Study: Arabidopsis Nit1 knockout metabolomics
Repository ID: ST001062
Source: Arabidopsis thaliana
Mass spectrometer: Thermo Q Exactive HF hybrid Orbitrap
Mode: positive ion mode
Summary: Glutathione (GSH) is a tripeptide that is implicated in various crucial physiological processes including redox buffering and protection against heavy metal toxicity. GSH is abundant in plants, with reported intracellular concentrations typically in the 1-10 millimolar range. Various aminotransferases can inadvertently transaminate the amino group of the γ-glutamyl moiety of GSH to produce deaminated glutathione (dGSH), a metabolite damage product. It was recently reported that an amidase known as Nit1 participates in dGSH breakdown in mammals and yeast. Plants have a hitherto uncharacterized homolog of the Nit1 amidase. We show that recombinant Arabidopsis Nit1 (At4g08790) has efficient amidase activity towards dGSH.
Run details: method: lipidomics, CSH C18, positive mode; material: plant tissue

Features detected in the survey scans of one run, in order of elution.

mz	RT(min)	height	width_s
838.547	4.12	6.5e5	4
551.425	4.12	5.2e5	3
413.267	4.12	5.0e5	4
750.505	4.14	1.3e6	3
776.233	4.14	2.2e6	2
724.492	4.14	1.1e6	3
156.113	4.14	7.6e5	12
973.586	4.14	6.9e5	2
533.457	4.14	6.3e5	2
182.127	4.14	5.9e5	3
722.499	4.14	5.1e5	2
909.555	4.15	2.6e6	3
812.580	4.15	1.2e6	3
188.637	4.15	9.2e5	4
968.631	4.15	8.8e5	2
521.457	4.15	8.2e5	3
188.882	4.15	6.4e5	4
242.121	4.15	5.1e5	9
904.600	4.15	4.0e6	3
188.631	4.15	1.4e6	4
767.485	4.16	4.2e6	3
698.476	4.16	1.1e6	3
686.476	4.17	1.5e6	3
366.264	4.17	8.1e5	11
670.470	4.17	7.1e5	2
159.011	4.17	5.6e5	9
214.102	4.18	1.3e6	3
247.167	4.19	5.0e5	11
810.538	4.20	2.1e6	2
599.505	4.20	1.2e6	2
788.545	4.20	1.1e6	2
340.358	4.20	8.0e5	2
836.626	4.20	7.7e5	2
731.511	4.20	6.6e5	3
569.457	4.20	5.4e6	2
191.633	4.20	5.3e6	2
191.639	4.20	3.4e6	2
793.559	4.20	3.0e6	3
191.884	4.20	2.6e6	2
749.520	4.20	2.6e6	2
307.227	4.20	1.8e6	2
767.616	4.20	1.6e6	2
191.890	4.20	1.6e6	2
787.477	4.20	1.5e6	3
216.095	4.20	8.8e5	12
146.864	4.20	7.0e5	2
772.401	4.20	6.2e5	1
233.112	4.20	5.9e5	8
447.347	4.20	5.9e5	7
760.759	4.20	5.5e5	2
934.570	4.20	5.0e5	2
808.558	4.21	3.1e6	2
337.274	4.21	2.6e6	2
219.048	4.21	7.1e5	8
366.373	4.21	6.4e5	2
160.023	4.21	5.7e5	7
547.473	4.22	2.1e6	3
736.515	4.23	2.0e6	3
754.578	4.23	3.1e6	3
780.158	4.23	2.3e6	2
780.972	4.23	1.3e6	3
257.211	4.24	4.7e6	2
184.074	4.24	4.1e6	3
439.378	4.25	3.6e6	3
195.888	4.25	5.7e5	2
686.477	4.26	3.3e6	2
239.153	4.26	1.9e6	2
961.589	4.26	3.6e6	3
598.491	4.26	9.0e5	2
239.161	4.27	9.1e5	2
451.358	4.27	4.1e6	3
839.559	4.27	2.3e6	3
739.512	4.27	1.8e6	2
925.531	4.27	1.6e6	4
862.641	4.28	2.0e6	3
423.275	4.28	5.4e5	3
337.274	4.29	3.7e6	4
333.243	4.29	3.4e6	4
261.222	4.29	1.7e6	3
489.358	4.29	1.3e6	2
821.537	4.29	1.1e6	2
153.368	4.29	3.6e6	3
792.966	4.29	2.5e6	3
766.048	4.29	2.4e6	2
304.211	4.29	2.3e6	6
820.478	4.29	2.1e6	2
774.177	4.29	1.4e6	2
153.619	4.29	1.4e6	3
529.389	4.29	7.2e5	2
757.525	4.30	5.0e6	3
819.572	4.30	3.9e6	4
630.509	4.30	3.0e6	3
153.372	4.30	2.7e6	3
503.374	4.30	1.8e6	3
543.406	4.30	1.7e6	4
818.581	4.30	1.5e6	2
153.622	4.30	1.3e6	3
497.311	4.31	2.5e6	2
863.647	4.31	1.4e6	4
417.316	4.31	1.7e6	2
